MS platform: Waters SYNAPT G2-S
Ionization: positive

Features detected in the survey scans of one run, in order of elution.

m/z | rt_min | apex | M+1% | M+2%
138.055 | 9.49 | 1.3e3 | - | -
304.161 | 9.49 | 1.0e3 | - | -
273.144 | 9.49 | 9.3e2 | - | -
540.168 | 9.49 | 8.8e2 | 47 | -
396.067 | 9.49 | 6.9e2 | - | -
380.096 | 9.49 | 5.7e2 | - | -
275.162 | 9.49 | 5.1e2 | - | -
126.055 | 9.51 | 1.9e3 | - | -
410.164 | 9.51 | 1.5e3 | - | -
156.066 | 9.51 | 1.2e3 | - | -
362.368 | 9.51 | 8.6e2 | - | -
459.475 | 9.51 | 6.5e2 | - | -
241.116 | 9.51 | 6.4e2 | - | -
399.149 | 9.51 | 5.4e2 | - | -
246.006 | 9.51 | 5.4e2 | - | -
210.112 | 9.52 | 1.3e3 | - | -
303.064 | 9.52 | 1.1e3 | - | -
273.118 | 9.52 | 8.6e2 | - | -
321.076 | 9.52 | 8.4e2 | - | -
198.076 | 9.52 | 5.6e2 | - | -
142.050 | 9.54 | 1.2e3 | - | -
160.060 | 9.54 | 9.7e2 | - | -
458.128 | 9.54 | 8.7e2 | 29 | -
257.059 | 9.54 | 6.5e2 | - | -
124.039 | 9.54 | 6.5e2 | - | -
385.146 | 9.54 | 6.4e2 | - | -
213.122 | 9.54 | 5.4e2 | - | -
313.139 | 9.54 | 5.3e2 | - | -
388.393 | 9.54 | 4.8e2 | - | -
152.057 | 9.56 | 2.1e3 | - | -
249.144 | 9.56 | 1.7e3 | - | -
200.038 | 9.56 | 7.9e2 | - | -
610.197 | 9.56 | 7.0e2 | 40 | -
285.050 | 9.56 | 6.0e2 | - | -
256.118 | 9.56 | 5.7e2 | - | -
331.147 | 9.56 | 5.3e2 | - | -
612.181 | 9.56 | 5.1e2 | - | -
515.537 | 9.58 | 7.7e2 | - | -
264.054 | 9.58 | 7.2e2 | - | -
591.118 | 9.58 | 5.6e2 | - | -
188.037 | 9.58 | 4.8e2 | - | -
205.155 | 9.59 | 2.4e3 | 10 | -
250.038 | 9.59 | 1.4e3 | 14 | -
137.046 | 9.59 | 1.3e3 | - | -
533.217 | 9.59 | 5.9e2 | - | -
307.059 | 9.61 | 2.5e3 | 13 | -
271.038 | 9.61 | 1.8e3 | - | -
214.017 | 9.61 | 1.5e3 | - | -
416.860 | 9.61 | 1.2e3 | - | -
158.951 | 9.61 | 8.8e2 | - | -
261.054 | 9.61 | 8.5e2 | - | -
170.081 | 9.61 | 8.3e2 | - | -
204.032 | 9.61 | 7.9e2 | - | -
167.033 | 9.61 | 5.7e2 | - | -
140.017 | 9.61 | 5.5e2 | - | -
305.145 | 9.61 | 5.4e2 | - | -
280.964 | 9.63 | 2.0e3 | - | -
308.097 | 9.63 | 1.7e3 | - | -
672.193 | 9.63 | 1.2e3 | 18 | -
283.140 | 9.63 | 6.9e2 | - | -
336.893 | 9.63 | 6.8e2 | - | -
259.129 | 9.63 | 5.8e2 | - | -
197.044 | 9.63 | 5.6e2 | - | -
277.140 | 9.63 | 5.2e2 | - | -
688.167 | 9.64 | 1.2e3 | - | -
182.987 | 9.64 | 8.2e2 | - | -
483.119 | 9.64 | 6.5e2 | - | -
371.055 | 9.64 | 5.8e2 | - | -
348.140 | 9.66 | 2.5e3 | 33 | -
819.284 | 9.66 | 1.8e3 | 41 | -
128.034 | 9.66 | 1.6e3 | - | -
249.082 | 9.66 | 1.3e3 | - | -
146.045 | 9.66 | 1.2e3 | - | -
314.036 | 9.66 | 7.9e2 | - | -
462.182 | 9.66 | 7.5e2 | - | -
204.086 | 9.66 | 6.9e2 | - | -
100.039 | 9.66 | 6.1e2 | - | -
528.120 | 9.66 | 4.9e2 | - | -
270.010 | 9.68 | 7.5e2 | - | -
724.337 | 9.68 | 6.7e2 | 42 | -
459.475 | 9.68 | 6.5e2 | - | -
349.134 | 9.68 | 6.0e2 | - | -
834.238 | 9.71 | 1.7e3 | - | -
686.201 | 9.71 | 1.6e3 | - | -
495.097 | 9.71 | 1.2e3 | - | -
398.068 | 9.71 | 1.0e3 | - | -
189.134 | 9.71 | 7.4e2 | - | -
638.300 | 9.71 | 6.9e2 | - | -
319.066 | 9.71 | 6.1e2 | - | -
499.116 | 9.71 | 5.3e2 | - | -
394.074 | 9.72 | 1.3e3 | - | -
199.107 | 9.72 | 9.2e2 | - | -
263.141 | 9.72 | 8.3e2 | - | -
335.155 | 9.72 | 8.3e2 | - | -
313.016 | 9.72 | 8.0e2 | - | -
327.032 | 9.72 | 7.4e2 | - | -
245.113 | 9.72 | 6.5e2 | - | -
284.122 | 9.72 | 5.1e2 | - | -
296.096 | 9.74 | 1.1e3 | - | -
491.087 | 9.74 | 8.2e2 | - | -
221.011 | 9.74 | 6.8e2 | - | -
278.087 | 9.74 | 4.8e2 | - | -
223.020 | 9.74 | 4.8e2 | - | -
238.038 | 9.76 | 1.7e3 | - | -
835.248 | 9.76 | 7.6e2 | - | -
202.017 | 9.78 | 5.1e2 | - | -
832.239 | 9.79 | 2.2e3 | - | -
534.098 | 9.79 | 2.0e3 | - | -
341.046 | 9.79 | 1.9e3 | - | -
289.149 | 9.79 | 7.5e2 | - | -
616.255 | 9.79 | 6.4e2 | 56 | -
687.200 | 9.81 | 8.3e2 | - | -
349.135 | 9.81 | 7.3e2 | - | -
762.217 | 9.81 | 5.9e2 | 39 | -
576.756 | 9.83 | 6.8e2 | 50 | -
298.052 | 9.83 | 5.2e2 | - | -
283.128 | 9.83 | 5.1e2 | - | -
507.059 | 9.84 | 1.5e3 | - | -
491.086 | 9.84 | 1.4e3 | - | -
394.073 | 9.84 | 1.3e3 | - | -
486.502 | 9.88 | 9.6e2 | - | -
276.156 | 9.88 | 6.5e2 | - | -
810.376 | 9.88 | 5.9e2 | 69 | -
170.082 | 9.88 | 5.7e2 | - | -
760.235 | 9.88 | 5.2e2 | - | -
227.100 | 9.88 | 5.2e2 | - | -
401.120 | 9.88 | 4.8e2 | - | -
219.134 | 9.90 | 1.2e3 | - | -
289.151 | 9.90 | 7.9e2 | - | -
142.086 | 9.90 | 7.8e2 | - | -
123.055 | 9.90 | 7.6e2 | - | -
130.050 | 9.91 | 8.4e2 | - | -
192.049 | 9.91 | 8.0e2 | - | -
241.081 | 9.91 | 4.9e2 | - | -
328.957 | 9.93 | 2.3e3 | - | -
186.991 | 9.93 | 2.2e3 | - | -
136.931 | 9.93 | 8.8e2 | - | -
168.981 | 9.93 | 6.5e2 | - | -
326.994 | 9.95 | 2.4e3 | - | -
317.018 | 9.95 | 2.3e3 | - | -
361.007 | 9.95 | 2.2e3 | - | -
393.982 | 9.95 | 1.4e3 | 17 | -
438.980 | 9.95 | 1.2e3 | - | -
318.998 | 9.95 | 1.1e3 | - | -
416.972 | 9.95 | 9.0e2 | - | -
124.991 | 9.95 | 8.9e2 | - | -
210.061 | 9.95 | 8.3e2 | - | -
342.997 | 9.95 | 8.3e2 | - | -
201.956 | 9.95 | 6.8e2 | - | -
291.002 | 9.95 | 6.6e2 | - | -
539.138 | 9.95 | 6.0e2 | - | -
111.009 | 9.95 | 5.4e2 | - | -
420.968 | 9.95 | 5.4e2 | - | -
636.818 | 9.95 | 4.8e2 | 58 | -
433.991 | 9.98 | 1.9e3 | - | -
129.018 | 9.98 | 1.1e3 | - | -
139.003 | 9.98 | 6.7e2 | - | -
175.024 | 9.98 | 5.8e2 | - | -
427.002 | 9.99 | 1.9e3 | - | -
734.981 | 9.99 | 1.5e3 | 33 | -
542.953 | 9.99 | 1.2e3 | - | -
540.986 | 9.99 | 5.0e2 | - | -
505.006 | 10.01 | 2.4e3 | 31 | -
533.000 | 10.01 | 1.8e3 | 71 | -
599.055 | 10.01 | 1.4e3 | 36 | 34
624.951 | 10.01 | 1.1e3 | - | -
303.020 | 10.01 | 1.1e3 | - | -
151.042 | 10.01 | 9.6e2 | - | -
329.990 | 10.01 | 9.4e2 | 40 | -
371.491 | 10.01 | 6.8e2 | - | -
756.955 | 10.01 | 5.8e2 | - | -
143.030 | 10.03 | 2.4e3 | - | -
327.020 | 10.03 | 2.3e3 | 36 | 23
632.511 | 10.03 | 2.2e3 | 118 | -
430.498 | 10.03 | 2.1e3 | - | -
536.997 | 10.03 | 2.1e3 | 36 | -
195.050 | 10.03 | 2.1e3 | - | -
535.997 | 10.03 | 2.0e3 | 68 | -
322.001 | 10.03 | 2.0e3 | 60 | -
681.998 | 10.03 | 1.9e3 | 62 | -
283.029 | 10.03 | 1.9e3 | 26 | 18
169.046 | 10.03 | 1.9e3 | - | -
296.994 | 10.03 | 1.9e3 | - | -
273.045 | 10.03 | 1.8e3 | - | -
109.013 | 10.03 | 1.8e3 | - | -
740.008 | 10.03 | 1.7e3 | - | -
680.997 | 10.03 | 1.7e3 | 81 | -
728.023 | 10.03 | 1.7e3 | 84 | -
127.024 | 10.03 | 1.6e3 | - | -
729.523 | 10.03 | 1.5e3 | 75 | -
478.987 | 10.03 | 1.5e3 | 51 | -
323.001 | 10.03 | 1.3e3 | 48 | -
585.985 | 10.03 | 1.2e3 | - | -
658.976 | 10.03 | 1.2e3 | 40 | 46
477.987 | 10.03 | 1.1e3 | - | -
574.000 | 10.03 | 1.1e3 | 81 | -
478.488 | 10.03 | 1.1e3 | - | -
195.026 | 10.03 | 1.0e3 | - | -
265.019 | 10.03 | 1.0e3 | - | -
148.024 | 10.03 | 9.1e2 | - | -
641.000 | 10.03 | 9.0e2 | - | -
211.045 | 10.03 | 8.8e2 | - | -
436.987 | 10.03 | 8.6e2 | - | -
142.036 | 10.03 | 8.5e2 | - | -
639.998 | 10.03 | 8.2e2 | 55 | -
185.041 | 10.03 | 8.0e2 | - | -
297.996 | 10.03 | 8.0e2 | - | -
689.486 | 10.03 | 7.6e2 | 33 | -
152.038 | 10.03 | 7.5e2 | - | -
140.056 | 10.03 | 7.4e2 | - | -
125.009 | 10.03 | 7.2e2 | - | -
371.988 | 10.03 | 7.1e2 | - | -
215.003 | 10.03 | 6.8e2 | - | -
450.982 | 10.03 | 6.7e2 | - | -
221.029 | 10.03 | 6.7e2 | - | -
196.993 | 10.03 | 6.5e2 | - | -
692.486 | 10.03 | 6.5e2 | - | -
196.053 | 10.03 | 6.2e2 | - | -
211.020 | 10.03 | 6.1e2 | - | -
621.525 | 10.03 | 6.1e2 | - | -
816.982 | 10.03 | 6.1e2 | - | -
339.005 | 10.03 | 5.9e2 | - | -
170.048 | 10.03 | 5.7e2 | - | -
167.055 | 10.03 | 5.4e2 | - | -
746.999 | 10.03 | 5.1e2 | - | -
241.020 | 10.03 | 4.9e2 | - | -
634.474 | 10.03 | 4.8e2 | 125 | -
736.510 | 10.03 | 4.7e2 | - | -
740.973 | 10.04 | 2.5e3 | 63 | 62
213.036 | 10.04 | 1.9e3 | - | -
141.040 | 10.04 | 1.6e3 | - | -
410.988 | 10.04 | 1.5e3 | 31 | 33
176.019 | 10.04 | 1.5e3 | - | -
195.014 | 10.04 | 1.5e3 | - | -
214.027 | 10.04 | 1.4e3 | - | -
101.008 | 10.04 | 1.3e3 | - | -
274.042 | 10.04 | 1.2e3 | - | -
125.026 | 10.04 | 1.2e3 | - | -
257.014 | 10.04 | 9.7e2 | - | -
126.022 | 10.04 | 9.4e2 | - | -
167.032 | 10.04 | 8.4e2 | - | -
584.987 | 10.04 | 8.2e2 | 94 | -
489.029 | 10.04 | 7.9e2 | 50 | 81
210.024 | 10.04 | 7.9e2 | - | -
838.948 | 10.04 | 7.5e2 | 47 | 39
357.017 | 10.04 | 7.5e2 | - | -
250.980 | 10.04 | 6.8e2 | - | -
186.031 | 10.04 | 6.8e2 | - | -
276.039 | 10.04 | 6.3e2 | - | -
153.003 | 10.04 | 6.2e2 | - | -
144.032 | 10.04 | 6.1e2 | - | -
681.055 | 10.04 | 6.0e2 | - | -
168.050 | 10.04 | 5.7e2 | - | -
788.997 | 10.04 | 5.6e2 | - | -
143.019 | 10.04 | 5.6e2 | - | -
212.040 | 10.04 | 5.5e2 | - | -
367.001 | 10.04 | 5.3e2 | - | -
426.975 | 10.04 | 5.2e2 | - | -
168.032 | 10.04 | 5.0e2 | - | -
352.999 | 10.04 | 4.9e2 | - | -
177.998 | 10.04 | 4.8e2 | - | -
192.014 | 10.06 | 8.2e2 | - | -
466.957 | 10.06 | 7.3e2 | - | -
152.036 | 10.06 | 5.8e2 | - | -
197.028 | 10.06 | 5.6e2 | - | -
141.051 | 10.06 | 4.9e2 | - | -
507.005 | 10.08 | 6.7e2 | - | -
625.952 | 10.08 | 4.8e2 | - | -
116.070 | 10.10 | 9.7e2 | - | -
158.092 | 10.10 | 8.5e2 | - | -
816.972 | 10.10 | 5.9e2 | 59 | -
410.956 | 10.11 | 1.3e3 | - | -
432.926 | 10.11 | 7.2e2 | 47 | -
624.955 | 10.11 | 5.7e2 | - | -
230.990 | 10.13 | 1.5e3 | - | -
130.097 | 10.13 | 5.8e2 | - | -
686.195 | 10.15 | 9.3e2 | - | -
400.995 | 10.16 | 8.2e2 | - | -
643.002 | 10.16 | 5.3e2 | - | -
275.038 | 10.18 | 1.7e3 | - | -
430.004 | 10.18 | 1.7e3 | - | -
430.994 | 10.18 | 7.8e2 | - | -
167.036 | 10.18 | 7.3e2 | - | -
311.102 | 10.20 | 2.4e3 | - | -
245.124 | 10.20 | 1.1e3 | - | -
195.025 | 10.20 | 6.6e2 | - | -
148.025 | 10.20 | 5.2e2 | - | -
737.157 | 10.22 | 9.1e2 | 47 | -
610.177 | 10.22 | 5.9e2 | - | -
463.067 | 10.22 | 5.8e2 | - | -
429.110 | 10.25 | 2.3e3 | - | -
110.060 | 10.26 | 1.0e3 | - | -
210.112 | 10.26 | 7.0e2 | - | -
180.102 | 10.28 | 1.1e3 | - | -
246.132 | 10.28 | 1.0e3 | 23 | -
695.339 | 10.28 | 9.4e2 | 81 | -
237.125 | 10.28 | 7.9e2 | - | -
256.116 | 10.28 | 7.7e2 | - | -
164.107 | 10.28 | 7.1e2 | - | -
228.122 | 10.28 | 6.3e2 | - | -
193.133 | 10.28 | 5.4e2 | - | -
238.108 | 10.28 | 4.8e2 | - | -
331.134 | 10.30 | 2.3e3 | 32 | 26
715.188 | 10.30 | 1.8e3 | 42 | 19
639.293 | 10.30 | 1.1e3 | - | -
241.103 | 10.30 | 7.8e2 | - | -
623.027 | 10.30 | 7.4e2 | - | -
194.117 | 10.30 | 6.2e2 | - | -
256.118 | 10.30 | 5.7e2 | - | -
179.118 | 10.30 | 5.6e2 | - | -
430.111 | 10.30 | 5.5e2 | - | -
176.107 | 10.30 | 5.1e2 | - | -
212.128 | 10.30 | 5.0e2 | - | -
146.082 | 10.30 | 4.8e2 | - | -
431.110 | 10.30 | 4.8e2 | - | -
485.196 | 10.31 | 5.7e2 | - | -
246.133 | 10.33 | 1.3e3 | 13 | -
643.108 | 10.33 | 9.1e2 | 42 | 28
835.239 | 10.33 | 8.5e2 | - | -
208.096 | 10.33 | 5.5e2 | - | -
249.071 | 10.35 | 9.3e2 | - | -
314.978 | 10.35 | 8.4e2 | - | -
810.373 | 10.35 | 6.0e2 | - | -
161.980 | 10.37 | 1.3e3 | - | -
262.139 | 10.38 | 2.3e3 | 19 | -
233.148 | 10.38 | 7.4e2 | - | -
527.979 | 10.38 | 5.4e2 | - | -
457.200 | 10.38 | 5.2e2 | - | -
144.138 | 10.40 | 1.1e3 | - | -
313.981 | 10.40 | 1.0e3 | - | -
403.154 | 10.40 | 5.8e2 | - | -
356.057 | 10.40 | 5.4e2 | 32 | -
350.936 | 10.40 | 5.0e2 | - | -
334.963 | 10.40 | 4.7e2 | - | -
252.134 | 10.42 | 2.1e3 | 18 | -
372.189 | 10.42 | 1.1e3 | - | -
361.108 | 10.42 | 9.3e2 | 24 | -
180.974 | 10.42 | 7.8e2 | - | -
233.150 | 10.42 | 5.2e2 | - | -
666.245 | 10.43 | 7.4e2 | - | -
834.249 | 10.45 | 9.0e2 | - | -
666.240 | 10.47 | 9.7e2 | - | -
519.239 | 10.47 | 5.6e2 | - | -
598.281 | 10.47 | 5.4e2 | - | -
787.174 | 10.49 | 1.9e3 | 36 | 24
320.164 | 10.49 | 7.4e2 | 22 | -
667.229 | 10.49 | 5.2e2 | - | -
171.149 | 10.51 | 1.7e3 | - | -
430.198 | 10.51 | 1.4e3 | - | -
209.128 | 10.51 | 1.1e3 | - | -
260.197 | 10.51 | 8.7e2 | 24 | -
389.131 | 10.53 | 1.3e3 | - | -
317.151 | 10.53 | 5.6e2 | - | -
159.113 | 10.57 | 1.2e3 | - | -
499.223 | 10.58 | 7.7e2 | - | -
527.157 | 10.58 | 4.8e2 | - | -
145.050 | 10.60 | 1.7e3 | - | -
127.039 | 10.60 | 8.0e2 | - | -
307.102 | 10.60 | 7.2e2 | - | -
289.092 | 10.60 | 6.9e2 | - | -
299.109 | 10.62 | 4.9e2 | - | -
278.066 | 10.63 | 5.1e2 | - | -
407.031 | 10.65 | 5.9e2 | - | -
423.191 | 10.65 | 5.3e2 | - | -
373.244 | 10.67 | 2.2e3 | 26 | -
357.184 | 10.69 | 9.7e2 | - | -
761.220 | 10.78 | 9.1e2 | - | -
144.102 | 10.80 | 6.3e2 | - | -
243.073 | 10.82 | 7.5e2 | - | -
247.184 | 10.82 | 6.8e2 | - | -
128.071 | 10.83 | 1.2e3 | - | -
145.097 | 10.83 | 9.7e2 | - | -
255.135 | 10.83 | 6.3e2 | - | -
759.221 | 10.87 | 2.2e3 | - | -
255.106 | 10.87 | 5.0e2 | - | -
435.208 | 10.87 | 5.0e2 | - | -
128.623 | 10.89 | 1.6e3 | - | -
114.128 | 10.89 | 7.4e2 | - | -
199.180 | 10.89 | 5.6e2 | - | -
250.094 | 10.92 | 5.6e2 | - | -
687.200 | 10.99 | 7.1e2 | - | -
158.117 | 10.99 | 6.0e2 | - | -
375.223 | 11.01 | 7.7e2 | - | -
144.618 | 11.01 | 4.8e2 | - | -
605.276 | 11.02 | 1.4e3 | 55 | -
130.123 | 11.02 | 9.5e2 | - | -
229.155 | 11.02 | 5.7e2 | - | -
179.128 | 11.05 | 1.2e3 | - | -
755.344 | 11.05 | 5.6e2 | 48 | -
505.236 | 11.07 | 4.9e2 | - | -
484.274 | 11.12 | 5.8e2 | - | -
573.195 | 11.12 | 4.8e2 | - | -
242.641 | 11.15 | 8.4e2 | 39 | -
252.109 | 11.17 | 6.0e2 | - | -
208.169 | 11.19 | 4.9e2 | - | -
369.249 | 11.22 | 1.9e3 | 30 | -
611.187 | 11.24 | 5.3e2 | - | -
300.153 | 11.26 | 5.5e2 | - | -
459.200 | 11.27 | 5.6e2 | - | -
829.270 | 11.27 | 5.5e2 | - | -
